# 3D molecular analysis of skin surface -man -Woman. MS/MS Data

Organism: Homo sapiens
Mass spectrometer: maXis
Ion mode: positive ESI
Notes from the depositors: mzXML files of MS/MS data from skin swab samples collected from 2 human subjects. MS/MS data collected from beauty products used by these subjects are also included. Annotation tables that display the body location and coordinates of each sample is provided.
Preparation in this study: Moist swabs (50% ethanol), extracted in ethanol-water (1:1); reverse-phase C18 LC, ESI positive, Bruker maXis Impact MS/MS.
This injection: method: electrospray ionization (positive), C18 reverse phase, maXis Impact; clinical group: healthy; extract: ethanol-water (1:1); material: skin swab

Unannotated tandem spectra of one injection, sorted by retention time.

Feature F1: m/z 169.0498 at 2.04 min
```
Mz 98.9556 Int 364
Mz 110.9763 Int 349
Mz 126.0299 Int 387
Mz 128.9895 Int 457
Mz 132.0040 Int 356
Mz 149.9634 Int 318
Mz 151.1008 Int 372
Mz 165.0449 Int 186
Mz 167.0683 Int 318
Mz 169.0524 Int 999
```

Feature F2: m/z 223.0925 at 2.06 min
```
Mz 120.9371 Int 226
Mz 135.0025 Int 316
Mz 147.0748 Int 243
Mz 161.1032 Int 220
Mz 175.0325 Int 282
Mz 183.9506 Int 265
Mz 193.1179 Int 305
Mz 211.0473 Int 254
Mz 221.1220 Int 277
Mz 223.0930 Int 999
```

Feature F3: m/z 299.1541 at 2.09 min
```
Mz 110.9806 Int 478
Mz 133.0867 Int 489
Mz 167.0143 Int 467
Mz 171.8716 Int 608
Mz 207.0562 Int 478
Mz 238.1157 Int 489
Mz 257.2469 Int 945
Mz 268.0732 Int 521
Mz 275.0157 Int 500
Mz 297.1292 Int 999
```

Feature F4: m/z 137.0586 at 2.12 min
```
Mz 120.9787 Int 270
Mz 121.0444 Int 306
Mz 122.0405 Int 317
Mz 137.0607 Int 999
```

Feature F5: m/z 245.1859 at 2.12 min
```
Mz 132.1047 Int 250
Mz 147.0749 Int 265
Mz 155.9690 Int 351
Mz 158.0638 Int 328
Mz 160.9947 Int 359
Mz 195.0170 Int 390
Mz 213.1138 Int 328
Mz 241.0081 Int 351
Mz 243.1785 Int 421
Mz 245.1861 Int 999
```

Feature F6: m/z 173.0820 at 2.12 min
```
Mz 109.1080 Int 491
Mz 109.9724 Int 449
Mz 113.9947 Int 440
Mz 115.0916 Int 288
Mz 142.0406 Int 119
Mz 152.9589 Int 313
Mz 171.0986 Int 999
```

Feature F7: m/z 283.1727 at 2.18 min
```
Mz 98.0627 Int 671
Mz 135.0834 Int 742
Mz 186.0293 Int 713
Mz 187.1085 Int 757
Mz 194.1202 Int 813
Mz 200.1698 Int 757
Mz 221.0301 Int 999
Mz 223.1011 Int 828
Mz 244.2412 Int 757
Mz 281.1371 Int 842
```

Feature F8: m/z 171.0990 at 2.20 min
```
Mz 99.0427 Int 203
Mz 113.9670 Int 290
Mz 120.0305 Int 208
Mz 120.8583 Int 255
Mz 126.0312 Int 212
Mz 160.0565 Int 260
Mz 167.9518 Int 212
Mz 169.0492 Int 303
Mz 169.0874 Int 242
Mz 171.0998 Int 999
```

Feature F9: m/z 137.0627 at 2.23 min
```
Mz 106.0633 Int 333
Mz 106.9670 Int 500
Mz 111.1232 Int 377
Mz 113.9713 Int 511
Mz 114.9294 Int 55
Mz 116.9953 Int 300
Mz 122.0361 Int 333
Mz 122.0910 Int 522
Mz 137.0611 Int 999
```

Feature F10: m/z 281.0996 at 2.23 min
```
Mz 122.0339 Int 773
Mz 167.0709 Int 773
Mz 185.0833 Int 999
Mz 200.9196 Int 886
Mz 209.0312 Int 867
Mz 219.0655 Int 792
Mz 237.0206 Int 811
Mz 241.0390 Int 792
Mz 263.0883 Int 773
Mz 279.1441 Int 829
```

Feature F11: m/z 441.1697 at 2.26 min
```
Mz 117.0362 Int 285
Mz 164.9989 Int 262
Mz 199.1828 Int 307
Mz 224.0436 Int 307
Mz 239.0594 Int 257
Mz 369.0935 Int 296
Mz 397.2230 Int 318
Mz 425.2561 Int 335
Mz 439.2285 Int 363
Mz 441.1760 Int 999
```

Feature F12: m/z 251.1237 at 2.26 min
```
Mz 167.0452 Int 293
Mz 181.0416 Int 221
Mz 197.0455 Int 257
Mz 197.1209 Int 281
Mz 205.1135 Int 239
Mz 208.9420 Int 245
Mz 229.0670 Int 281
Mz 230.9081 Int 227
Mz 239.0779 Int 269
Mz 251.1264 Int 999
```

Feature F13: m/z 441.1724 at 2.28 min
```
Mz 137.0589 Int 412
Mz 243.1537 Int 320
Mz 246.9701 Int 313
Mz 275.0946 Int 320
Mz 281.0883 Int 328
Mz 288.9976 Int 412
Mz 361.7015 Int 473
Mz 391.2086 Int 389
Mz 439.1905 Int 297
Mz 441.1725 Int 999
```

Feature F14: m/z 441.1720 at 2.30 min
```
Mz 76.0546 Int 254
Mz 197.1122 Int 238
Mz 263.1688 Int 274
Mz 281.1342 Int 269
Mz 287.0860 Int 274
Mz 289.0891 Int 228
Mz 424.0706 Int 243
Mz 438.4360 Int 289
Mz 439.1781 Int 233
Mz 441.1760 Int 999
```

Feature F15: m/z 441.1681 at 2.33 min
```
Mz 151.0376 Int 500
Mz 151.0791 Int 655
Mz 170.0836 Int 411
Mz 185.0750 Int 522
Mz 191.0435 Int 433
Mz 215.0712 Int 422
Mz 239.0715 Int 422
Mz 239.8507 Int 422
Mz 271.0660 Int 522
Mz 441.1694 Int 999
```

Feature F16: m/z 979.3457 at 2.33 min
```
Mz 260.0335 Int 94
Mz 350.9426 Int 92
Mz 453.1509 Int 74
Mz 501.1547 Int 999
Mz 502.1633 Int 290
Mz 502.2524 Int 87
Mz 624.0897 Int 78
Mz 737.7372 Int 108
Mz 743.3209 Int 79
Mz 775.5070 Int 79
```

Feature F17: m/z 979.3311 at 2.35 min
```
Mz 289.0922 Int 113
Mz 438.0232 Int 113
Mz 469.4225 Int 124
Mz 485.0826 Int 130
Mz 491.4503 Int 130
Mz 496.2005 Int 159
Mz 501.1585 Int 999
Mz 502.1573 Int 453
Mz 503.1590 Int 157
Mz 784.8007 Int 110
```

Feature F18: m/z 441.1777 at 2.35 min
```
Mz 147.0481 Int 859
Mz 229.0848 Int 819
Mz 239.0560 Int 899
Mz 263.1331 Int 859
Mz 268.1314 Int 979
Mz 281.1349 Int 879
Mz 330.1360 Int 859
Mz 331.1130 Int 939
Mz 348.9543 Int 999
Mz 423.1240 Int 879
```

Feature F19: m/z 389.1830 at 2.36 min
```
Mz 138.0930 Int 696
Mz 188.9996 Int 696
Mz 240.0293 Int 772
Mz 249.0479 Int 802
Mz 257.1180 Int 681
Mz 327.2026 Int 999
Mz 343.2784 Int 666
Mz 359.0775 Int 787
Mz 359.4037 Int 848
Mz 387.2310 Int 742
```

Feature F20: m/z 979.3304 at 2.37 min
```
Mz 136.0891 Int 305
Mz 453.2568 Int 368
Mz 497.2118 Int 305
Mz 501.1523 Int 999
Mz 501.2316 Int 354
Mz 503.1513 Int 368
Mz 563.1257 Int 368
Mz 580.1792 Int 319
Mz 724.7192 Int 312
Mz 765.9872 Int 389
```

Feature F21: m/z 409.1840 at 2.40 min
```
Mz 124.9999 Int 184
Mz 136.0690 Int 237
Mz 161.0604 Int 245
Mz 179.9321 Int 197
Mz 183.0601 Int 215
Mz 197.1378 Int 215
Mz 210.0886 Int 188
Mz 319.0717 Int 184
Mz 347.1988 Int 197
Mz 409.1809 Int 999
```

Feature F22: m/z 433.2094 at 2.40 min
```
Mz 132.0979 Int 393
Mz 179.0709 Int 378
Mz 257.1376 Int 346
Mz 282.0004 Int 472
Mz 342.1149 Int 370
Mz 352.9705 Int 503
Mz 375.2289 Int 338
Mz 403.1313 Int 338
Mz 406.1097 Int 370
Mz 433.2049 Int 999
```

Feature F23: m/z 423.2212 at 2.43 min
```
Mz 98.9517 Int 257
Mz 167.0837 Int 320
Mz 175.1064 Int 257
Mz 225.1085 Int 251
Mz 257.0707 Int 297
Mz 272.0930 Int 394
Mz 377.1242 Int 325
Mz 420.1949 Int 257
Mz 421.2603 Int 291
Mz 423.2171 Int 999
```

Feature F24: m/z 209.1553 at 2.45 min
```
Mz 99.0447 Int 779
Mz 125.0243 Int 728
Mz 135.0256 Int 694
Mz 135.1135 Int 880
Mz 149.0241 Int 694
Mz 169.1299 Int 999
Mz 177.1054 Int 948
Mz 189.0223 Int 660
Mz 207.1110 Int 728
Mz 207.1471 Int 796
```

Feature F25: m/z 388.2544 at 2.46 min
```
Mz 161.1310 Int 314
Mz 163.1126 Int 309
Mz 185.1212 Int 283
Mz 207.1386 Int 999
Mz 208.1415 Int 551
Mz 225.1521 Int 417
Mz 369.1318 Int 340
Mz 371.2290 Int 953
Mz 385.6823 Int 299
Mz 388.2572 Int 427
```

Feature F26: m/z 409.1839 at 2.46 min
```
Mz 136.0823 Int 149
Mz 145.0521 Int 135
Mz 195.0698 Int 166
Mz 276.1456 Int 187
Mz 315.1661 Int 161
Mz 327.0880 Int 155
Mz 334.6501 Int 141
Mz 375.2326 Int 158
Mz 407.1754 Int 152
Mz 409.1815 Int 999
```

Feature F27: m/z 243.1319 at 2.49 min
```
Mz 121.0640 Int 541
Mz 130.9613 Int 552
Mz 148.0517 Int 489
Mz 155.0087 Int 614
Mz 170.9727 Int 562
Mz 179.1429 Int 500
Mz 181.0807 Int 489
Mz 207.1357 Int 749
Mz 231.0807 Int 593
Mz 241.1416 Int 999
```

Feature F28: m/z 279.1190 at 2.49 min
```
Mz 79.9280 Int 420
Mz 113.0935 Int 411
Mz 120.0823 Int 794
Mz 132.1025 Int 458
Mz 189.0548 Int 523
Mz 200.0406 Int 467
Mz 208.8098 Int 467
Mz 243.0796 Int 560
Mz 277.1024 Int 448
Mz 279.1189 Int 999
```

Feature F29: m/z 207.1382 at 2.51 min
```
Mz 123.0826 Int 792
Mz 136.1194 Int 827
Mz 141.0651 Int 844
Mz 141.0958 Int 810
Mz 149.1008 Int 999
Mz 167.1044 Int 827
Mz 170.0086 Int 775
Mz 175.1194 Int 982
Mz 189.1258 Int 792
Mz 207.1350 Int 792
```

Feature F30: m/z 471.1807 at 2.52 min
```
Mz 111.0435 Int 351
Mz 185.0427 Int 351
Mz 217.1126 Int 365
Mz 283.0239 Int 358
Mz 283.1478 Int 407
Mz 317.0805 Int 344
Mz 455.2445 Int 896
Mz 464.6880 Int 372
Mz 469.1667 Int 999
Mz 471.1832 Int 958
```

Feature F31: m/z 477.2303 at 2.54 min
```
Mz 281.1318 Int 201
Mz 295.1060 Int 233
Mz 303.0887 Int 170
Mz 375.4135 Int 170
Mz 419.1790 Int 178
Mz 430.1124 Int 166
Mz 442.8560 Int 166
Mz 453.4857 Int 272
Mz 469.7119 Int 209
Mz 477.2250 Int 999
```

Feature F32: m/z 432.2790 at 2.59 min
```
Mz 163.0413 Int 173
Mz 177.0603 Int 173
Mz 186.0781 Int 184
Mz 215.0850 Int 187
Mz 222.1440 Int 173
Mz 376.4515 Int 177
Mz 379.1322 Int 177
Mz 406.1494 Int 177
Mz 415.2524 Int 999
Mz 432.2795 Int 391
```

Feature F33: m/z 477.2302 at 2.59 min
```
Mz 167.0425 Int 92
Mz 211.0992 Int 92
Mz 243.0110 Int 94
Mz 280.3048 Int 88
Mz 408.0366 Int 96
Mz 409.2033 Int 98
Mz 437.1951 Int 149
Mz 469.7507 Int 111
Mz 475.5007 Int 133
Mz 477.2319 Int 999
```

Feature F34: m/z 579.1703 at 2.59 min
```
Mz 167.0631 Int 255
Mz 258.1148 Int 265
Mz 268.1609 Int 245
Mz 281.1485 Int 320
Mz 282.1505 Int 235
Mz 465.7306 Int 280
Mz 527.1606 Int 260
Mz 561.7947 Int 305
Mz 571.6254 Int 245
Mz 579.1696 Int 999
```

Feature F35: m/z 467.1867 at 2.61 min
```
Mz 208.9735 Int 264
Mz 247.0985 Int 192
Mz 303.0876 Int 230
Mz 313.0813 Int 187
Mz 327.1958 Int 197
Mz 335.1890 Int 207
Mz 341.1324 Int 235
Mz 422.9894 Int 312
Mz 465.2455 Int 216
Mz 467.1889 Int 999
```

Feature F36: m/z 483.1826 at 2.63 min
```
Mz 137.0567 Int 168
Mz 228.0289 Int 209
Mz 255.0721 Int 176
Mz 267.0898 Int 187
Mz 281.1519 Int 220
Mz 285.1305 Int 187
Mz 315.0811 Int 190
Mz 315.1197 Int 212
Mz 409.1873 Int 176
Mz 483.1844 Int 999
```

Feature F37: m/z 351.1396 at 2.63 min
```
Mz 135.9917 Int 340
Mz 166.0794 Int 313
Mz 177.0842 Int 380
Mz 192.0821 Int 353
Mz 195.1253 Int 426
Mz 211.0500 Int 353
Mz 218.1694 Int 300
Mz 277.1816 Int 340
Mz 329.1968 Int 333
Mz 351.1409 Int 999
```

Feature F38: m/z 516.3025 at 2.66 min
```
Mz 131.0500 Int 108
Mz 189.1421 Int 120
Mz 281.1430 Int 118
Mz 305.1527 Int 106
Mz 407.6871 Int 108
Mz 463.1317 Int 111
Mz 499.2757 Int 999
Mz 500.2695 Int 158
Mz 512.6085 Int 106
Mz 514.2996 Int 124
```

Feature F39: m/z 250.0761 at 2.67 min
```
Mz 110.9763 Int 816
Mz 128.9850 Int 666
Mz 184.0558 Int 816
Mz 191.0712 Int 866
Mz 192.0269 Int 699
Mz 193.0680 Int 816
Mz 206.0608 Int 999
Mz 216.1273 Int 949
Mz 219.0169 Int 666
Mz 225.0575 Int 766
```

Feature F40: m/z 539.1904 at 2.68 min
```
Mz 281.1354 Int 377
Mz 283.1546 Int 307
Mz 295.2018 Int 398
Mz 339.0696 Int 321
Mz 376.1581 Int 356
Mz 484.4126 Int 328
Mz 519.2216 Int 349
Mz 535.2335 Int 363
Mz 536.5925 Int 363
Mz 539.1845 Int 999
```

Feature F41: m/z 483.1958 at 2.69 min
```
Mz 137.0617 Int 123
Mz 158.1137 Int 79
Mz 199.1462 Int 69
Mz 209.0569 Int 65
Mz 239.1054 Int 86
Mz 316.1382 Int 115
Mz 395.1945 Int 68
Mz 449.2846 Int 106
Mz 481.2592 Int 999
Mz 483.1895 Int 73
```

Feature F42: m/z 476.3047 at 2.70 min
```
Mz 133.0580 Int 175
Mz 147.1352 Int 159
Mz 149.0582 Int 159
Mz 267.1524 Int 162
Mz 275.0850 Int 159
Mz 358.8763 Int 165
Mz 415.2586 Int 239
Mz 459.2764 Int 999
Mz 460.2810 Int 535
Mz 461.1638 Int 159
```

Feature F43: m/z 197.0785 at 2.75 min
```
Mz 105.0715 Int 236
Mz 133.0887 Int 278
Mz 148.0902 Int 284
Mz 151.0352 Int 118
Mz 164.9988 Int 180
Mz 166.0306 Int 243
Mz 171.0376 Int 284
Mz 177.0524 Int 347
Mz 181.1246 Int 187
Mz 197.0778 Int 999
```

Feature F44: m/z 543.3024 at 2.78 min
```
Mz 113.0807 Int 267
Mz 133.1269 Int 285
Mz 181.0524 Int 460
Mz 192.1236 Int 290
Mz 250.1142 Int 267
Mz 268.1631 Int 272
Mz 308.1081 Int 322
Mz 457.1978 Int 299
Mz 541.1872 Int 833
Mz 543.3013 Int 999
```

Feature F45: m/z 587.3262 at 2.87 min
```
Mz 133.0845 Int 162
Mz 173.0867 Int 153
Mz 178.1184 Int 156
Mz 197.0816 Int 159
Mz 239.1514 Int 189
Mz 259.1196 Int 177
Mz 283.1500 Int 162
Mz 287.1457 Int 162
Mz 349.1856 Int 266
Mz 587.3215 Int 999
```

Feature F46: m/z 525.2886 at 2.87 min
```
Mz 158.0722 Int 269
Mz 181.0483 Int 383
Mz 191.1095 Int 293
Mz 237.1081 Int 269
Mz 313.0974 Int 269
Mz 339.4214 Int 311
Mz 374.0841 Int 317
Mz 381.1147 Int 269
Mz 499.2773 Int 275
Mz 525.2818 Int 999
```

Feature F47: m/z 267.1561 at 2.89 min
```
Mz 114.9186 Int 141
Mz 117.0684 Int 106
Mz 147.1158 Int 115
Mz 191.0903 Int 102
Mz 221.0715 Int 119
Mz 227.0352 Int 121
Mz 248.9790 Int 100
Mz 249.1073 Int 151
Mz 265.1026 Int 262
Mz 267.1558 Int 999
```

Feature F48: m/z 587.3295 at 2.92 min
```
Mz 99.0090 Int 435
Mz 181.0468 Int 435
Mz 196.0716 Int 583
Mz 237.1092 Int 574
Mz 261.1297 Int 481
Mz 283.0872 Int 518
Mz 305.1873 Int 629
Mz 463.2771 Int 462
Mz 494.2827 Int 509
Mz 587.3290 Int 999
```

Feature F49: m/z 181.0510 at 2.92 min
```
Mz 97.0288 Int 132
Mz 97.9687 Int 190
Mz 107.0966 Int 96
Mz 108.0213 Int 141
Mz 114.0328 Int 120
Mz 115.0402 Int 113
Mz 123.0095 Int 117
Mz 165.0959 Int 87
Mz 179.1053 Int 92
Mz 181.0495 Int 999
```

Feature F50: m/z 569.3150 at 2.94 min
```
Mz 185.0426 Int 85
Mz 249.1089 Int 86
Mz 267.1205 Int 85
Mz 268.1182 Int 83
Mz 428.0760 Int 115
Mz 487.9276 Int 104
Mz 520.1518 Int 93
Mz 525.3299 Int 85
Mz 553.2285 Int 83
Mz 569.3130 Int 999
```

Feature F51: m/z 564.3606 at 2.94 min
```
Mz 114.1030 Int 260
Mz 221.1603 Int 255
Mz 229.0760 Int 292
Mz 263.0946 Int 276
Mz 338.7107 Int 308
Mz 460.1768 Int 260
Mz 505.1318 Int 260
Mz 506.1652 Int 260
Mz 547.3323 Int 924
Mz 564.3635 Int 999
```

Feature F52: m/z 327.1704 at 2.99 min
```
Mz 142.0333 Int 492
Mz 181.0494 Int 446
Mz 221.1454 Int 500
Mz 267.1578 Int 622
Mz 303.0666 Int 446
Mz 319.6545 Int 453
Mz 325.1314 Int 469
Mz 325.1588 Int 446
Mz 325.2030 Int 999
Mz 327.1750 Int 622
```

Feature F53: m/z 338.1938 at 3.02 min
```
Mz 112.0481 Int 535
Mz 133.0867 Int 927
Mz 155.0688 Int 546
Mz 188.0937 Int 556
Mz 219.1206 Int 999
Mz 241.1297 Int 999
Mz 285.1596 Int 566
Mz 305.1038 Int 978
Mz 307.6782 Int 669
Mz 331.1747 Int 587
```

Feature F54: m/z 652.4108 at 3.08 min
```
Mz 176.1954 Int 250
Mz 199.8742 Int 225
Mz 265.1678 Int 254
Mz 285.1312 Int 362
Mz 352.1442 Int 216
Mz 393.1897 Int 649
Mz 476.1041 Int 229
Mz 635.3820 Int 233
Mz 636.4158 Int 241
Mz 652.4124 Int 999
```

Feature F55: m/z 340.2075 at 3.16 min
```
Mz 155.1026 Int 630
Mz 177.1129 Int 892
Mz 190.1258 Int 630
Mz 193.0264 Int 999
Mz 221.1335 Int 761
Mz 226.0706 Int 678
Mz 264.0670 Int 619
Mz 321.1899 Int 820
Mz 338.1968 Int 904
Mz 340.2103 Int 939
```

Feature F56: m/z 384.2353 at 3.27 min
```
Mz 111.0749 Int 308
Mz 155.0998 Int 942
Mz 177.1145 Int 578
Mz 201.0466 Int 333
Mz 221.1497 Int 364
Mz 224.1002 Int 295
Mz 265.1721 Int 364
Mz 303.1501 Int 314
Mz 338.0299 Int 327
Mz 384.2368 Int 999
```

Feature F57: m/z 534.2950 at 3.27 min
```
Mz 144.0782 Int 223
Mz 164.0848 Int 245
Mz 291.1978 Int 234
Mz 487.7300 Int 238
Mz 523.3037 Int 311
Mz 523.7941 Int 391
Mz 523.8260 Int 230
Mz 531.8157 Int 318
Mz 532.3147 Int 516
Mz 534.2892 Int 999
```

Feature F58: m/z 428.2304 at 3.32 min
```
Mz 166.0871 Int 163
Mz 285.1371 Int 171
Mz 333.1446 Int 166
Mz 395.2264 Int 160
Mz 404.1867 Int 166
Mz 417.2357 Int 171
Mz 417.7316 Int 356
Mz 418.7516 Int 171
Mz 426.2043 Int 362
Mz 428.2291 Int 999
```

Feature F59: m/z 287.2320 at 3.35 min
```
Mz 107.0225 Int 233
Mz 149.0120 Int 220
Mz 183.0635 Int 190
Mz 184.1672 Int 999
Mz 184.2178 Int 186
Mz 222.0551 Int 190
Mz 224.1567 Int 190
Mz 235.1430 Int 220
Mz 251.1696 Int 241
Mz 252.1198 Int 207
```

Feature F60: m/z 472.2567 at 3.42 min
```
Mz 221.1395 Int 311
Mz 232.1252 Int 240
Mz 243.1537 Int 215
Mz 457.2440 Int 212
Mz 461.2664 Int 353
Mz 462.2581 Int 205
Mz 469.2721 Int 374
Mz 470.2360 Int 417
Mz 470.2815 Int 533
Mz 472.2555 Int 999
```

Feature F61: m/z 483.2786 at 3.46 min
```
Mz 166.1073 Int 304
Mz 188.1005 Int 264
Mz 205.1554 Int 264
Mz 221.1389 Int 317
Mz 435.2244 Int 312
Mz 472.2899 Int 352
Mz 472.8091 Int 282
Mz 480.8020 Int 686
Mz 481.2692 Int 647
Mz 483.2773 Int 999
```

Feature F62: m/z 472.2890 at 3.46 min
```
Mz 124.0801 Int 935
Mz 177.1090 Int 935
Mz 208.1713 Int 999
Mz 221.1359 Int 888
Mz 285.1567 Int 872
Mz 343.1971 Int 999
Mz 349.1922 Int 888
Mz 372.1887 Int 967
Mz 420.1775 Int 856
Mz 470.2453 Int 888
```

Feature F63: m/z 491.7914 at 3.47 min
```
Mz 133.0859 Int 301
Mz 221.1331 Int 284
Mz 243.1550 Int 515
Mz 254.1447 Int 288
Mz 265.1646 Int 410
Mz 327.1917 Int 314
Mz 344.1306 Int 275
Mz 483.2679 Int 349
Mz 488.9141 Int 279
Mz 491.7872 Int 999
```

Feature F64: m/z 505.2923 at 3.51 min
```
Mz 186.0836 Int 324
Mz 254.1407 Int 590
Mz 333.0973 Int 380
Mz 344.1828 Int 369
Mz 352.1891 Int 380
Mz 416.1815 Int 340
Mz 502.8120 Int 522
Mz 503.2660 Int 800
Mz 503.3203 Int 346
Mz 505.2886 Int 999
```

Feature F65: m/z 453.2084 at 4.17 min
```
Mz 222.0726 Int 253
Mz 391.2043 Int 240
Mz 408.1327 Int 244
Mz 411.0689 Int 240
Mz 434.2492 Int 393
Mz 436.7453 Int 266
Mz 438.3105 Int 266
Mz 450.2531 Int 262
Mz 451.2697 Int 885
Mz 453.2090 Int 999
```

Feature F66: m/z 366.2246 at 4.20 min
```
Mz 107.0862 Int 163
Mz 153.0865 Int 170
Mz 223.0612 Int 147
Mz 226.1212 Int 176
Mz 251.1218 Int 163
Mz 255.9639 Int 166
Mz 286.8193 Int 137
Mz 313.1724 Int 170
Mz 364.1837 Int 170
Mz 366.2219 Int 999
```

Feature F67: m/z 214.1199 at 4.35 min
```
Mz 103.9605 Int 207
Mz 109.0641 Int 320
Mz 109.1036 Int 195
Mz 125.9806 Int 276
Mz 125.9962 Int 226
Mz 149.1284 Int 82
Mz 153.0644 Int 283
Mz 196.0742 Int 69
Mz 214.1187 Int 999
```

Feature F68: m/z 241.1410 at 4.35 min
```
Mz 105.0754 Int 405
Mz 164.0796 Int 386
Mz 183.1037 Int 490
Mz 209.0509 Int 292
Mz 209.0883 Int 613
Mz 221.1186 Int 198
Mz 222.1515 Int 914
Mz 226.1842 Int 339
Mz 239.0836 Int 339
Mz 241.1418 Int 999
```

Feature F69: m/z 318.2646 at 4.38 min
```
Mz 91.8862 Int 240
Mz 127.0102 Int 249
Mz 189.1501 Int 186
Mz 199.1687 Int 502
Mz 201.0181 Int 169
Mz 233.1207 Int 275
Mz 245.1500 Int 142
Mz 279.1264 Int 155
Mz 316.1840 Int 204
Mz 318.2671 Int 999
```

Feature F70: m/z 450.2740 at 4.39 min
```
Mz 97.0229 Int 376
Mz 227.1311 Int 581
Mz 228.1309 Int 354
Mz 245.1375 Int 999
Mz 293.1569 Int 369
Mz 378.3419 Int 418
Mz 397.2147 Int 411
Mz 397.2542 Int 361
Mz 415.2277 Int 496
Mz 448.2423 Int 432
```

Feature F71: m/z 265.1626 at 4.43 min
```
Mz 109.0994 Int 814
Mz 129.1227 Int 906
Mz 139.0769 Int 796
Mz 171.0373 Int 870
Mz 186.2110 Int 906
Mz 189.1227 Int 851
Mz 222.1259 Int 832
Mz 226.1213 Int 814
Mz 249.2552 Int 814
Mz 258.8728 Int 999
```

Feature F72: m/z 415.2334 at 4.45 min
```
Mz 107.0820 Int 163
Mz 169.1270 Int 163
Mz 171.1009 Int 190
Mz 227.1288 Int 261
Mz 228.1290 Int 159
Mz 320.9970 Int 186
Mz 374.2840 Int 217
Mz 397.2225 Int 186
Mz 413.7093 Int 186
Mz 415.2305 Int 999
```

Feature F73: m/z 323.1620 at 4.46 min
```
Mz 163.0639 Int 753
Mz 197.0591 Int 722
Mz 215.1285 Int 999
Mz 233.1539 Int 707
Mz 262.0364 Int 753
Mz 285.2104 Int 738
Mz 285.2718 Int 676
Mz 305.1799 Int 661
Mz 307.1544 Int 661
Mz 307.1962 Int 630
```

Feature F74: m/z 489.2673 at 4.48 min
```
Mz 114.0518 Int 485
Mz 155.0995 Int 652
Mz 199.1185 Int 598
Mz 221.1353 Int 999
Mz 227.1254 Int 652
Mz 258.1529 Int 449
Mz 265.1545 Int 479
Mz 471.2556 Int 712
Mz 472.2567 Int 515
Mz 487.2660 Int 479
```

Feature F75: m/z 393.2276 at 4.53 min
```
Mz 191.1592 Int 559
Mz 209.0857 Int 559
Mz 225.0993 Int 537
Mz 239.1639 Int 440
Mz 249.1958 Int 655
Mz 251.0875 Int 516
Mz 274.0560 Int 451
Mz 333.1665 Int 451
Mz 374.2846 Int 612
Mz 393.2237 Int 999
```

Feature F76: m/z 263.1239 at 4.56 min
```
Mz 139.0020 Int 477
Mz 175.0061 Int 405
Mz 200.9534 Int 432
Mz 203.0351 Int 468
Mz 224.9589 Int 405
Mz 227.1642 Int 405
Mz 231.1197 Int 504
Mz 237.0787 Int 387
Mz 261.0982 Int 999
Mz 261.1401 Int 423
```

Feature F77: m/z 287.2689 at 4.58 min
```
Mz 116.0695 Int 333
Mz 135.1160 Int 319
Mz 199.0679 Int 297
Mz 207.0793 Int 492
Mz 226.2190 Int 999
Mz 227.1616 Int 304
Mz 253.1641 Int 304
Mz 269.1498 Int 384
Mz 271.1735 Int 449
Mz 285.2785 Int 311
```

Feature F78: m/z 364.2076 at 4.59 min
```
Mz 167.0762 Int 241
Mz 265.0839 Int 361
Mz 305.1350 Int 277
Mz 306.0207 Int 293
Mz 313.1415 Int 246
Mz 331.1500 Int 241
Mz 344.1167 Int 225
Mz 345.1475 Int 261
Mz 362.3232 Int 235
Mz 364.2120 Int 999
```

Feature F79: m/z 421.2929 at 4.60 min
```
Mz 125.0978 Int 252
Mz 211.0937 Int 306
Mz 249.1521 Int 392
Mz 270.0876 Int 263
Mz 274.2705 Int 274
Mz 327.0162 Int 258
Mz 360.2162 Int 354
Mz 419.2670 Int 999
Mz 419.7136 Int 311
Mz 421.2892 Int 559
```

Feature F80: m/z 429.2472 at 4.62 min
```
Mz 197.1963 Int 478
Mz 243.1312 Int 554
Mz 244.1355 Int 543
Mz 245.8893 Int 543
Mz 275.1172 Int 500
Mz 355.1158 Int 500
Mz 367.2146 Int 478
Mz 371.1111 Int 500
Mz 427.2002 Int 640
Mz 429.2497 Int 999
```

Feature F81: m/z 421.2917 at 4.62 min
```
Mz 171.0714 Int 398
Mz 189.1667 Int 406
Mz 195.1086 Int 468
Mz 213.1223 Int 398
Mz 365.1771 Int 468
Mz 404.2986 Int 609
Mz 419.2432 Int 999
Mz 419.2558 Int 390
Mz 419.2686 Int 694
Mz 421.2894 Int 835
```

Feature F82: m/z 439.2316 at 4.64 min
```
Mz 121.0662 Int 307
Mz 135.1250 Int 378
Mz 171.1104 Int 321
Mz 250.1423 Int 300
Mz 301.1054 Int 392
Mz 391.1378 Int 364
Mz 394.1270 Int 321
Mz 437.2036 Int 314
Mz 437.2471 Int 471
Mz 439.2303 Int 999
```

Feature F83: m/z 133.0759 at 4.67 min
```
Mz 90.0546 Int 130
Mz 100.9531 Int 127
Mz 109.9931 Int 122
Mz 115.1000 Int 133
Mz 116.0971 Int 105
Mz 118.0545 Int 139
Mz 120.0043 Int 76
Mz 133.0751 Int 999
```

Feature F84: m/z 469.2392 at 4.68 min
```
Mz 147.0820 Int 247
Mz 156.0981 Int 295
Mz 182.0846 Int 295
Mz 189.1721 Int 269
Mz 291.1399 Int 285
Mz 373.0534 Int 290
Mz 408.1894 Int 311
Mz 466.2522 Int 263
Mz 467.2585 Int 349
Mz 469.2440 Int 999
```

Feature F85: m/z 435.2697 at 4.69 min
```
Mz 185.1183 Int 185
Mz 221.0744 Int 170
Mz 226.1096 Int 181
Mz 255.9006 Int 174
Mz 337.2361 Int 185
Mz 366.8523 Int 189
Mz 401.3028 Int 189
Mz 433.2076 Int 285
Mz 433.2549 Int 292
Mz 435.2705 Int 999
```

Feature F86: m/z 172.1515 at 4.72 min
```
Mz 109.0642 Int 199
Mz 110.9762 Int 225
Mz 128.1094 Int 181
Mz 129.1024 Int 230
Mz 130.9656 Int 186
Mz 142.1258 Int 221
Mz 167.9233 Int 212
Mz 170.1225 Int 243
Mz 170.1615 Int 221
Mz 172.1503 Int 999
```

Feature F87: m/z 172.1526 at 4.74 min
```
Mz 110.9741 Int 465
Mz 127.0707 Int 488
Mz 128.1071 Int 476
Mz 128.9893 Int 779
Mz 130.0425 Int 430
Mz 130.9678 Int 430
Mz 142.1258 Int 558
Mz 155.1050 Int 476
Mz 156.1353 Int 918
Mz 172.1512 Int 999
```

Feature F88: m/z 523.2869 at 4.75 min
```
Mz 184.1068 Int 372
Mz 193.8872 Int 351
Mz 211.0932 Int 386
Mz 276.1517 Int 344
Mz 391.2437 Int 400
Mz 511.2974 Int 420
Mz 519.3707 Int 496
Mz 521.2432 Int 462
Mz 521.3375 Int 999
Mz 523.2849 Int 551
```

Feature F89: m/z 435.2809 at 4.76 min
```
Mz 125.1042 Int 666
Mz 190.9169 Int 690
Mz 251.2450 Int 583
Mz 269.1393 Int 571
Mz 335.1863 Int 999
Mz 341.2056 Int 726
Mz 363.1335 Int 547
Mz 377.2107 Int 583
Mz 406.2012 Int 559
Mz 433.2554 Int 999
```

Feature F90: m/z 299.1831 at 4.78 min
```
Mz 123.1199 Int 235
Mz 148.9924 Int 256
Mz 170.1017 Int 202
Mz 179.1771 Int 227
Mz 184.0772 Int 202
Mz 209.0654 Int 198
Mz 240.2289 Int 644
Mz 247.1796 Int 194
Mz 261.1418 Int 186
Mz 299.1805 Int 999
```

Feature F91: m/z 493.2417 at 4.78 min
```
Mz 115.9234 Int 125
Mz 173.1348 Int 133
Mz 274.9229 Int 133
Mz 381.2234 Int 115
Mz 390.1345 Int 139
Mz 396.2750 Int 136
Mz 413.2549 Int 118
Mz 420.1368 Int 118
Mz 491.2644 Int 241
Mz 493.2390 Int 999
```

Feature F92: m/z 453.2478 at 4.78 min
```
Mz 119.0816 Int 270
Mz 228.0588 Int 250
Mz 301.9830 Int 338
Mz 339.2050 Int 239
Mz 363.9721 Int 239
Mz 391.2005 Int 229
Mz 419.2439 Int 260
Mz 435.3159 Int 323
Mz 451.2621 Int 468
Mz 453.2446 Int 999
```

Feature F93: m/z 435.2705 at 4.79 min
```
Mz 179.8624 Int 197
Mz 189.1063 Int 206
Mz 228.1039 Int 227
Mz 334.2020 Int 210
Mz 373.2992 Int 201
Mz 375.2166 Int 260
Mz 429.2045 Int 193
Mz 433.2129 Int 290
Mz 433.2540 Int 285
Mz 435.2677 Int 999
```

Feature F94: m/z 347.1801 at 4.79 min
```
Mz 115.0103 Int 508
Mz 171.1129 Int 418
Mz 181.0869 Int 475
Mz 185.0478 Int 385
Mz 234.1215 Int 459
Mz 240.2315 Int 434
Mz 327.2242 Int 418
Mz 328.1393 Int 401
Mz 345.1245 Int 410
Mz 347.1805 Int 999
```

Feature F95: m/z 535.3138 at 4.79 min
```
Mz 177.0575 Int 195
Mz 193.1563 Int 169
Mz 199.1292 Int 185
Mz 283.0469 Int 189
Mz 296.1700 Int 179
Mz 437.2489 Int 218
Mz 452.5534 Int 172
Mz 461.3041 Int 172
Mz 519.2400 Int 172
Mz 533.2938 Int 999
```

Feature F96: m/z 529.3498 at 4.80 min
```
Mz 222.1436 Int 360
Mz 228.1277 Int 333
Mz 241.1280 Int 406
Mz 247.1668 Int 353
Mz 251.1659 Int 366
Mz 384.8064 Int 333
Mz 453.2385 Int 373
Mz 485.2925 Int 360
Mz 497.3308 Int 353
Mz 529.3515 Int 999
```

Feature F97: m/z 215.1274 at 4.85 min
```
Mz 105.0611 Int 781
Mz 121.0441 Int 908
Mz 170.0939 Int 999
Mz 170.7902 Int 690
Mz 174.9901 Int 872
Mz 176.0949 Int 981
Mz 190.0846 Int 781
Mz 193.0014 Int 799
Mz 213.1075 Int 999
Mz 213.1540 Int 799
```

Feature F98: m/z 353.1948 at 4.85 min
```
Mz 102.9504 Int 999
Mz 109.0641 Int 830
Mz 130.9997 Int 694
Mz 184.0663 Int 864
Mz 245.0720 Int 796
Mz 253.1159 Int 779
Mz 292.1558 Int 847
Mz 332.1204 Int 948
Mz 351.2481 Int 745
Mz 351.2882 Int 796
```

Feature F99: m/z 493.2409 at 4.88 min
```
Mz 222.1199 Int 187
Mz 223.0883 Int 198
Mz 242.9890 Int 201
Mz 280.2112 Int 190
Mz 349.8916 Int 208
Mz 428.2235 Int 201
Mz 435.2077 Int 201
Mz 480.0154 Int 237
Mz 491.2628 Int 309
Mz 493.2398 Int 999
```

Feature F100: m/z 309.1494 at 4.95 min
```
Mz 115.0583 Int 644
Mz 133.0675 Int 537
Mz 137.0309 Int 612
Mz 137.0635 Int 569
Mz 154.0757 Int 516
Mz 207.0863 Int 559
Mz 217.2003 Int 548
Mz 240.0787 Int 666
Mz 255.1115 Int 623
Mz 309.1476 Int 999
```
